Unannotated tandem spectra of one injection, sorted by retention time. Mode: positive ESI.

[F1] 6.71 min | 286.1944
146.061 (226), 147.067 (131), 162.060 (202), 170.067 (96), 172.085 (101), 174.059 (152), 175.064 (820), 176.067 (131), 184.067 (115), 186.058 (999), 187.061 (176), 188.070 (290), 201.072 (117), 202.086 (533)

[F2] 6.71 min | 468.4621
71.086 (87), 84.082 (99), 102.093 (113), 123.117 (101), 128.101 (90), 133.097 (97), 172.116 (516), 178.030 (85), 311.295 (405), 312.296 (90), 328.318 (165), 368.360 (999), 369.364 (113), 396.386 (85)

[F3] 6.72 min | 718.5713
155.006 (38), 174.165 (47), 239.242 (106), 265.259 (79), 266.257 (66), 282.287 (75), 308.292 (54), 313.367 (49), 322.688 (107), 339.286 (69), 356.686 (40), 540.636 (46), 577.519 (999), 578.519 (252)

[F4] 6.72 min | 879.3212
116.054 (78), 172.118 (218), 173.116 (27), 286.036 (55), 471.106 (999), 472.108 (210), 473.104 (385), 474.102 (68), 475.100 (26)

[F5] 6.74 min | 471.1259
102.093 (131), 116.053 (227), 120.044 (74), 123.115 (69), 172.116 (999), 286.037 (67), 311.297 (619), 312.292 (241), 328.327 (145), 368.348 (846), 369.356 (229), 370.356 (84), 468.439 (266), 469.430 (153)

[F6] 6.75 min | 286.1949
146.060 (360), 162.059 (85), 174.051 (138), 175.063 (999), 176.069 (130), 183.065 (90), 184.077 (103), 186.057 (976), 188.074 (253), 198.100 (133), 200.069 (228), 202.079 (143), 214.082 (133), 230.840 (133)

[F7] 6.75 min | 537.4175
163.148 (999), 226.253 (666), 258.149 (547), 260.167 (642), 270.184 (571), 276.125 (594), 284.158 (500), 286.214 (975), 317.884 (951), 399.220 (666), 442.245 (500), 534.369 (475)

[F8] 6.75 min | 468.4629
102.090 (72), 109.104 (53), 116.055 (64), 140.144 (68), 172.117 (275), 173.156 (74), 208.076 (53), 249.183 (47), 311.297 (434), 312.300 (119), 328.324 (195), 368.354 (999), 369.359 (271), 425.298 (109)

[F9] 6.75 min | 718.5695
71.086 (73), 121.121 (95), 158.975 (78), 177.172 (118), 208.220 (80), 265.259 (114), 282.281 (178), 289.208 (76), 313.268 (204), 339.279 (109), 576.620 (95), 577.518 (999), 578.524 (180), 664.414 (97)

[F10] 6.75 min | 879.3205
116.054 (140), 128.141 (69), 172.115 (315), 173.117 (31), 174.114 (44), 295.727 (29), 296.012 (32), 316.239 (37), 395.151 (32), 471.107 (999), 472.104 (285), 473.099 (458), 474.109 (65), 475.094 (48)

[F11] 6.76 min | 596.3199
111.117 (416), 157.819 (736), 168.103 (541), 176.062 (416), 260.168 (805), 270.110 (541), 270.194 (375), 272.251 (375), 286.176 (375), 315.197 (486), 326.326 (402), 342.350 (486), 497.276 (999), 574.341 (416)

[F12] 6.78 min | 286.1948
146.062 (339), 147.070 (316), 162.059 (89), 174.055 (220), 175.064 (870), 176.070 (86), 184.075 (162), 186.056 (999), 188.075 (417), 198.082 (121), 201.080 (121), 202.087 (192), 214.089 (139), 273.209 (86)

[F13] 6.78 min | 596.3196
118.013 (658), 175.023 (736), 209.094 (631), 260.173 (658), 267.164 (710), 309.115 (762), 325.130 (710), 326.188 (999), 331.249 (736), 341.360 (710), 487.274 (684), 513.376 (762), 561.596 (658), 593.516 (710)

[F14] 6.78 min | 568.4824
81.072 (120), 84.076 (100), 123.122 (228), 128.107 (94), 163.107 (97), 184.075 (100), 277.174 (100), 307.210 (185), 311.292 (140), 312.300 (236), 363.261 (196), 368.354 (999), 369.357 (236), 370.362 (94)

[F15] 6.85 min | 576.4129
121.115 (538), 147.110 (999), 166.093 (557), 187.080 (480), 207.173 (461), 381.317 (461), 443.306 (595), 447.300 (519), 455.316 (461), 459.419 (461), 534.385 (480), 544.228 (576), 573.442 (442), 574.385 (595)

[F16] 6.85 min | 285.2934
125.132 (84), 146.068 (101), 159.071 (158), 171.075 (91), 172.076 (108), 174.061 (188), 175.064 (310), 176.071 (64), 186.058 (999), 187.062 (357), 188.071 (239), 189.081 (81), 200.072 (165), 202.092 (108)

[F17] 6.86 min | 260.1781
146.061 (91), 147.069 (163), 158.060 (76), 175.065 (999), 176.074 (80), 186.066 (133), 187.059 (118), 188.078 (228), 195.811 (141), 198.091 (91), 199.115 (125), 200.070 (99), 215.073 (137), 258.161 (118)

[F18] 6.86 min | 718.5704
108.094 (68), 135.120 (74), 239.242 (185), 265.253 (119), 282.280 (134), 284.266 (90), 313.272 (111), 339.288 (79), 554.867 (72), 576.498 (104), 577.519 (999), 578.522 (430), 579.527 (121), 618.427 (68)

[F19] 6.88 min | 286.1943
146.060 (358), 147.065 (178), 172.076 (123), 174.059 (90), 175.065 (564), 176.074 (125), 184.069 (116), 186.057 (999), 187.055 (159), 188.070 (384), 189.077 (88), 198.093 (180), 200.072 (104), 201.082 (178)

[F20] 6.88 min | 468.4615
102.090 (164), 123.114 (66), 137.090 (68), 173.055 (52), 184.168 (82), 201.134 (71), 311.295 (999), 312.298 (256), 328.323 (342), 329.326 (94), 368.353 (805), 369.351 (242), 412.302 (52), 425.310 (59)

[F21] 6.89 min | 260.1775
146.060 (75), 147.069 (147), 159.067 (118), 160.069 (69), 172.076 (72), 175.065 (999), 176.069 (85), 186.089 (137), 188.076 (202), 189.076 (121), 190.073 (88), 201.080 (78), 258.150 (124)

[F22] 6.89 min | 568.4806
193.055 (66), 286.177 (99), 288.190 (78), 289.078 (72), 311.294 (422), 312.290 (80), 326.314 (78), 328.321 (173), 329.361 (76), 368.352 (999), 369.357 (354), 394.382 (124), 453.779 (107), 525.433 (78)

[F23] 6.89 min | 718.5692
83.085 (91), 86.104 (91), 174.013 (86), 185.097 (81), 239.245 (121), 265.253 (175), 282.277 (148), 288.183 (86), 341.301 (86), 532.087 (110), 577.338 (115), 577.518 (999), 578.528 (341), 579.513 (89)

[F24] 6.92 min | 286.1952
93.052 (56), 146.064 (64), 147.074 (89), 159.072 (114), 174.062 (105), 175.064 (899), 186.055 (999), 187.060 (133), 188.072 (285), 189.080 (220), 200.071 (138), 201.077 (194), 202.083 (163), 236.990 (78)

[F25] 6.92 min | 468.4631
85.064 (60), 95.086 (48), 102.090 (60), 103.104 (55), 128.108 (113), 184.171 (41), 310.293 (48), 311.295 (858), 312.295 (188), 314.721 (40), 328.323 (211), 368.354 (999), 369.354 (267), 453.331 (43)

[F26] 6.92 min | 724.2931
241.198 (78), 333.043 (78), 359.047 (86), 415.108 (144), 416.116 (68), 433.127 (79), 667.197 (128), 668.202 (124), 669.194 (101), 683.233 (999), 684.235 (568), 685.227 (599), 686.220 (142), 721.352 (81)

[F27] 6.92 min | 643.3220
123.122 (423), 261.176 (306), 279.119 (341), 283.256 (999), 284.125 (400), 288.217 (341), 312.295 (329), 321.222 (576), 334.284 (388), 337.766 (447), 365.294 (317), 490.770 (306), 640.546 (341), 641.445 (353)

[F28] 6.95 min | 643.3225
235.033 (393), 250.181 (482), 260.168 (482), 288.202 (999), 292.110 (375), 299.135 (464), 303.250 (464), 309.150 (803), 341.337 (339), 375.168 (589), 510.201 (518), 512.194 (393), 628.378 (375), 641.700 (375)

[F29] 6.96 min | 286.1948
118.069 (109), 146.061 (181), 147.066 (203), 159.065 (169), 175.063 (677), 176.066 (172), 186.055 (999), 187.058 (103), 188.073 (503), 198.091 (115), 200.073 (200), 201.081 (103), 202.085 (162), 230.124 (119)

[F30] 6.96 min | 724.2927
333.030 (80), 359.042 (99), 417.104 (80), 433.117 (92), 583.883 (85), 611.155 (104), 667.194 (140), 683.235 (999), 684.237 (389), 685.225 (583), 685.454 (72), 686.233 (113), 721.371 (149), 722.363 (74)

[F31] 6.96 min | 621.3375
147.025 (240), 215.146 (409), 223.051 (629), 271.210 (391), 272.204 (202), 279.116 (672), 280.120 (179), 297.121 (332), 335.175 (184), 397.056 (217), 453.122 (508), 509.184 (999), 510.188 (220), 565.253 (227)

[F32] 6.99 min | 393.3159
91.058 (75), 121.037 (47), 142.942 (58), 149.025 (999), 150.028 (214), 167.030 (121), 174.055 (77), 223.072 (61), 281.179 (47), 301.023 (56), 307.035 (44), 354.174 (49), 391.226 (42)

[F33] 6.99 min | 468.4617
102.097 (100), 103.104 (36), 115.082 (49), 116.055 (40), 172.118 (55), 311.296 (578), 312.299 (116), 328.322 (146), 368.352 (999), 369.355 (195), 370.366 (74), 386.248 (36), 394.366 (40), 466.316 (63)

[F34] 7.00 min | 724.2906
292.993 (52), 331.297 (54), 333.042 (55), 335.031 (46), 359.051 (156), 399.077 (90), 627.182 (71), 667.200 (188), 669.196 (100), 683.234 (999), 684.232 (457), 685.230 (514), 686.238 (89), 703.225 (47)

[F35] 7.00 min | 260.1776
92.077 (74), 132.084 (108), 133.046 (78), 146.066 (146), 147.072 (278), 148.070 (88), 159.063 (183), 162.059 (78), 175.064 (999), 176.071 (91), 184.067 (122), 186.057 (281), 188.072 (122), 258.154 (183)

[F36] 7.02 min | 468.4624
85.065 (47), 102.090 (85), 130.155 (38), 172.110 (38), 220.178 (39), 311.295 (524), 312.299 (139), 328.323 (131), 368.355 (999), 369.352 (260), 370.359 (44), 410.364 (45), 412.384 (86), 446.074 (40)

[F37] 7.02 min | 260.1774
131.083 (136), 146.062 (344), 147.068 (247), 159.073 (267), 160.069 (116), 175.063 (999), 176.065 (150), 186.061 (233), 188.071 (339), 189.088 (267), 237.079 (141), 246.134 (145), 258.149 (262), 258.311 (160)

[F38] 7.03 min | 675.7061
97.095 (76), 111.119 (77), 177.166 (68), 184.173 (54), 198.182 (95), 212.212 (78), 226.217 (57), 282.282 (90), 303.308 (185), 304.313 (102), 321.316 (238), 322.320 (104), 338.342 (999), 339.344 (378)

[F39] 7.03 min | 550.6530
196.114 (320), 211.081 (360), 228.127 (333), 240.210 (426), 279.163 (360), 298.346 (999), 299.357 (320), 306.220 (453), 335.194 (439), 351.372 (533), 408.339 (293), 511.294 (719), 547.474 (773), 548.626 (413)

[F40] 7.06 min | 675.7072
83.086 (37), 95.087 (36), 142.123 (44), 149.131 (30), 177.162 (34), 184.171 (32), 212.203 (28), 223.207 (28), 240.232 (36), 303.307 (157), 321.318 (170), 322.322 (56), 338.343 (999), 339.347 (161)

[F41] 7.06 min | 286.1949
133.067 (59), 146.063 (140), 159.075 (62), 174.055 (78), 175.065 (630), 176.070 (137), 186.059 (999), 187.054 (60), 188.074 (284), 189.078 (117), 200.080 (60), 201.085 (91), 202.093 (107), 212.116 (66)

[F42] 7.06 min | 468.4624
102.094 (96), 103.104 (52), 116.054 (48), 172.116 (93), 311.298 (447), 312.302 (57), 328.325 (121), 329.329 (88), 353.205 (67), 355.303 (49), 368.354 (999), 369.359 (322), 408.298 (60), 465.354 (57)

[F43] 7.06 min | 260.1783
147.073 (277), 159.063 (91), 160.078 (73), 162.056 (143), 172.077 (164), 174.055 (73), 175.064 (999), 176.069 (141), 186.065 (123), 187.054 (78), 188.073 (190), 189.082 (70), 190.100 (70), 215.129 (81)

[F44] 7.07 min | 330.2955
189.152 (344), 200.052 (419), 204.066 (225), 231.160 (429), 240.260 (225), 256.185 (344), 285.859 (247), 298.210 (225), 300.243 (365), 310.351 (236), 314.252 (923), 315.246 (999)

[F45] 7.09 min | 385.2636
77.019 (21), 102.012 (216), 118.971 (77), 160.995 (415), 162.992 (39), 231.099 (25), 273.122 (999), 274.122 (83), 275.119 (60)

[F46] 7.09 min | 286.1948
146.061 (488), 147.069 (261), 158.062 (86), 159.073 (138), 174.058 (191), 175.064 (837), 186.056 (999), 188.072 (388), 188.143 (66), 198.094 (115), 200.076 (135), 214.082 (113), 284.153 (66), 284.320 (107)

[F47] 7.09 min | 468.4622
84.082 (63), 85.072 (74), 102.090 (93), 172.116 (136), 184.179 (76), 203.965 (82), 311.293 (690), 312.301 (169), 328.322 (167), 329.327 (78), 342.280 (65), 368.356 (999), 369.356 (277), 370.356 (73)

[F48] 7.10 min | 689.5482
161.136 (541), 220.187 (520), 260.168 (999), 261.166 (853), 268.970 (500), 280.260 (541), 286.171 (562), 513.449 (500), 525.328 (541), 550.490 (479), 584.452 (520), 613.401 (396), 686.431 (396), 687.430 (957)

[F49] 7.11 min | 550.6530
89.062 (290), 108.074 (244), 182.893 (256), 210.100 (290), 268.186 (256), 270.184 (244), 296.308 (349), 298.346 (918), 325.199 (244), 410.273 (279), 500.562 (267), 509.307 (999), 527.130 (279), 547.493 (256)

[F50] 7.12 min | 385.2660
102.013 (259), 118.974 (43), 160.996 (610), 161.995 (27), 162.988 (34), 231.099 (28), 273.122 (999), 274.122 (118), 275.118 (67)

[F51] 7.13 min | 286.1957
146.063 (139), 147.068 (148), 159.065 (111), 162.057 (106), 174.053 (131), 175.062 (999), 176.070 (114), 186.057 (929), 187.058 (188), 188.070 (339), 189.077 (163), 198.090 (64), 201.077 (122), 268.175 (74)

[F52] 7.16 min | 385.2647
102.013 (380), 103.013 (29), 118.972 (116), 160.995 (633), 161.996 (73), 162.992 (29), 231.099 (40), 273.121 (999), 274.124 (130), 275.115 (76)

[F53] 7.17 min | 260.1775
146.063 (417), 147.068 (423), 159.069 (335), 159.908 (253), 172.067 (176), 173.081 (148), 175.065 (999), 176.076 (406), 186.050 (274), 187.053 (357), 188.069 (231), 189.099 (198), 213.067 (187), 214.119 (159)

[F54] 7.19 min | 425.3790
160.093 (42), 203.137 (57), 295.157 (52), 311.293 (36), 313.332 (48), 324.314 (48), 379.302 (46), 391.249 (78), 407.296 (136), 409.303 (46), 422.978 (25), 423.123 (50), 423.322 (999)

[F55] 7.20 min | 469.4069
94.069 (272), 116.055 (409), 116.151 (169), 159.119 (182), 172.120 (435), 199.079 (156), 211.136 (246), 227.232 (156), 266.102 (201), 286.042 (169), 311.290 (214), 312.312 (169), 368.346 (999), 466.315 (175)

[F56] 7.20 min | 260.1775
146.060 (137), 147.067 (301), 156.078 (159), 159.067 (203), 172.076 (226), 174.055 (256), 175.063 (999), 176.066 (287), 187.097 (172), 188.069 (310), 190.082 (146), 200.071 (119), 207.108 (128), 213.085 (106)

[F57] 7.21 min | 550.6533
130.157 (338), 135.112 (461), 193.002 (307), 251.048 (661), 296.345 (338), 298.347 (999), 362.224 (369), 367.124 (338), 381.340 (553), 488.316 (415), 502.402 (538), 509.283 (446), 547.499 (261), 548.607 (338)

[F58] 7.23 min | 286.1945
130.070 (64), 146.063 (277), 147.067 (96), 174.055 (201), 175.063 (999), 176.072 (156), 184.071 (64), 186.056 (536), 187.060 (122), 188.064 (197), 199.052 (66), 200.078 (94), 202.094 (130), 214.092 (68)

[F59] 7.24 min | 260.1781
147.069 (125), 148.070 (177), 158.092 (146), 159.073 (406), 175.062 (999), 176.070 (297), 184.058 (125), 186.057 (193), 187.062 (146), 188.070 (172), 190.100 (156), 198.082 (172), 200.070 (193), 258.159 (239)

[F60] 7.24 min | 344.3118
141.127 (41), 175.065 (41), 187.097 (36), 189.108 (46), 230.159 (50), 240.250 (39), 244.189 (46), 301.244 (43), 314.256 (170), 328.266 (999), 329.271 (394), 330.276 (91), 341.278 (48), 342.242 (48)

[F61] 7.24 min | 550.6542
73.050 (546), 122.098 (559), 212.166 (466), 222.121 (320), 274.222 (346), 298.351 (999), 325.268 (386), 408.378 (266), 503.418 (253), 525.887 (306), 548.466 (240), 548.601 (413)

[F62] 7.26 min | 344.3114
156.087 (57), 159.071 (52), 174.115 (75), 205.132 (67), 230.162 (82), 244.178 (84), 245.172 (73), 246.185 (61), 260.178 (63), 288.234 (63), 314.244 (203), 328.266 (999), 329.270 (484), 330.276 (101)

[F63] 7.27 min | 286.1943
66.920 (99), 146.084 (71), 147.071 (64), 174.054 (132), 175.064 (541), 176.074 (73), 179.991 (71), 185.992 (59), 186.056 (999), 187.054 (125), 188.065 (352), 189.076 (90), 200.079 (83), 202.091 (73)

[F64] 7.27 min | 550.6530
130.165 (442), 178.174 (459), 180.941 (442), 235.218 (409), 296.340 (442), 298.345 (999), 307.113 (557), 363.191 (327), 399.386 (409), 481.355 (492), 547.384 (311), 548.936 (360)

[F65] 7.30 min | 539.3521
119.089 (56), 191.111 (61), 203.064 (52), 221.219 (69), 253.031 (50), 399.346 (52), 403.382 (54), 441.221 (186), 442.207 (93), 465.297 (65), 479.371 (76), 497.279 (999), 498.277 (308), 515.304 (67)

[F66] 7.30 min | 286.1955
146.061 (303), 147.063 (315), 156.078 (95), 172.076 (104), 174.060 (154), 175.063 (999), 176.074 (95), 186.057 (936), 188.069 (129), 198.091 (148), 200.077 (113), 202.076 (120), 215.090 (110), 284.329 (176)

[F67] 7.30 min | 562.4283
251.046 (347), 253.142 (117), 269.053 (81), 286.202 (99), 298.363 (78), 307.113 (340), 308.119 (163), 363.171 (999), 364.178 (259), 404.201 (96), 419.235 (786), 420.236 (106), 475.295 (135), 476.361 (106)

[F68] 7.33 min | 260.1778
107.069 (81), 147.074 (142), 158.057 (146), 174.050 (138), 175.063 (999), 176.070 (117), 187.071 (142), 188.069 (307), 189.081 (81)

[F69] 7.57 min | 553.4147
114.154 (24), 263.196 (83), 264.213 (27), 298.344 (36), 299.354 (25), 313.181 (999), 314.184 (196), 315.179 (54), 550.384 (22), 550.632 (248), 551.638 (91)

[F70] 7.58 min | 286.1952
133.067 (450), 146.061 (563), 147.071 (267), 158.075 (352), 174.071 (310), 175.063 (999), 176.070 (324), 183.108 (352), 186.053 (689), 188.071 (732), 190.082 (366), 198.096 (619), 240.214 (324), 284.302 (366)

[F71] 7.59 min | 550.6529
238.218 (36), 263.191 (34), 275.288 (24), 296.362 (21), 298.354 (93), 312.160 (33), 313.182 (999), 314.187 (66), 503.431 (24), 507.357 (23), 546.429 (32)

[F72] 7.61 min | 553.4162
123.114 (45), 144.079 (45), 263.195 (88), 264.203 (44), 286.181 (36), 298.355 (127), 312.174 (43), 313.181 (999), 314.179 (76), 315.180 (93), 498.281 (36), 546.294 (40), 550.628 (348), 551.628 (224)

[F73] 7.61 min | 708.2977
299.026 (171), 317.034 (172), 333.049 (78), 415.115 (98), 433.127 (155), 651.198 (210), 652.208 (121), 653.202 (242), 667.231 (999), 667.742 (121), 668.239 (477), 669.232 (438), 670.233 (193), 685.248 (130)

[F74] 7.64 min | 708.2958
279.116 (93), 299.040 (91), 317.034 (208), 318.031 (106), 319.033 (108), 435.125 (149), 651.199 (211), 652.210 (178), 653.196 (115), 667.231 (999), 668.244 (525), 669.230 (330), 670.224 (108), 685.242 (191)

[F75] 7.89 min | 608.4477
289.122 (654), 329.235 (654), 374.008 (999)

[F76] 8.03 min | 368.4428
184.889 (999), 285.309 (863)

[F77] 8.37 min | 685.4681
208.146 (922), 390.405 (692), 440.196 (589), 441.213 (666), 496.264 (666), 497.258 (999), 498.281 (564), 552.338 (768), 553.327 (999), 652.717 (589), 667.653 (717), 672.569 (666), 681.442 (717), 683.565 (666)

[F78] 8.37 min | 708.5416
147.117 (95), 251.037 (155), 329.766 (88), 383.134 (194), 384.138 (99), 439.209 (424), 440.197 (230), 495.264 (999), 496.271 (321), 551.328 (946), 552.323 (261), 607.398 (600), 608.401 (424), 663.443 (399)

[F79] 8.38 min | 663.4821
251.052 (85), 327.082 (120), 364.186 (72), 383.152 (159), 439.199 (511), 440.207 (187), 495.260 (999), 496.267 (146), 551.323 (575), 552.333 (263), 569.173 (67), 607.389 (274), 608.394 (110), 652.733 (66)

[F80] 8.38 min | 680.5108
147.117 (106), 383.144 (392), 439.198 (604), 495.264 (999), 496.263 (192), 497.243 (100), 551.328 (849), 552.325 (227), 553.334 (80), 607.387 (569), 608.388 (171), 609.391 (115), 663.448 (121), 664.452 (153)

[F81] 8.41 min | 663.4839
327.080 (166), 363.175 (42), 383.142 (316), 384.139 (61), 439.202 (583), 440.204 (114), 495.264 (999), 496.267 (348), 497.272 (42), 551.327 (719), 552.333 (209), 553.323 (67), 607.389 (276), 608.400 (77)

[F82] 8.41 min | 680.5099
363.161 (86), 383.142 (153), 384.147 (285), 439.202 (712), 440.202 (168), 495.266 (999), 496.273 (280), 551.332 (625), 552.329 (275), 607.393 (653), 608.399 (206), 663.442 (328), 664.458 (163), 677.457 (81)

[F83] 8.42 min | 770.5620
108.081 (999), 109.084 (86), 195.008 (72), 495.263 (82), 655.278 (92), 685.439 (150), 686.428 (92), 702.396 (79), 703.432 (68), 725.379 (79), 726.381 (51), 727.378 (219), 728.389 (44)

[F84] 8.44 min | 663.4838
307.110 (77), 327.074 (162), 383.140 (404), 384.133 (78), 439.201 (674), 440.208 (216), 495.263 (984), 496.262 (538), 497.274 (60), 551.324 (999), 552.329 (271), 553.335 (86), 607.386 (389), 608.391 (87)

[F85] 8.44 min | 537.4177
139.036 (905), 369.202 (999)

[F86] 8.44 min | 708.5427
363.179 (134), 383.140 (143), 439.204 (481), 440.202 (192), 494.121 (70), 495.263 (999), 496.266 (217), 551.324 (822), 552.325 (128), 553.323 (117), 607.391 (778), 608.386 (253), 663.450 (447), 664.439 (262)

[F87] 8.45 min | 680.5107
251.047 (90), 328.078 (90), 383.136 (147), 439.203 (631), 440.207 (133), 495.264 (869), 496.270 (404), 547.114 (95), 551.325 (986), 552.333 (576), 553.333 (227), 607.391 (999), 608.391 (753), 663.456 (313)

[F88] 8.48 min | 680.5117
327.073 (66), 383.144 (122), 384.141 (54), 439.201 (469), 440.207 (122), 495.264 (999), 496.268 (272), 551.324 (860), 552.331 (209), 553.320 (52), 607.387 (538), 608.388 (152), 663.448 (258), 664.465 (55)

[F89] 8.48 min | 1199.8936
537.394 (999), 538.398 (292), 539.396 (48), 685.435 (127), 686.437 (48)

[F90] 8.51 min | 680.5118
383.135 (90), 384.148 (64), 439.202 (582), 440.207 (102), 441.204 (56), 495.264 (999), 496.269 (255), 551.327 (984), 552.331 (264), 553.323 (57), 607.394 (669), 608.389 (282), 663.452 (324), 664.457 (158)

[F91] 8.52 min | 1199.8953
537.396 (999), 538.399 (274), 539.397 (71), 685.438 (134), 686.438 (41)

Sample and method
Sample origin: Pseudomonas aeruginosa
Instrument: microTOF LC
Study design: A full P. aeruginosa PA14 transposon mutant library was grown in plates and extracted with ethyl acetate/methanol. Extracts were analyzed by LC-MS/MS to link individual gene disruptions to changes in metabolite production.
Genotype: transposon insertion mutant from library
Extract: ethyl acetate/methanol
Strain: PA14
Project: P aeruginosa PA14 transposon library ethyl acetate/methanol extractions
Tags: proteomics
MassIVE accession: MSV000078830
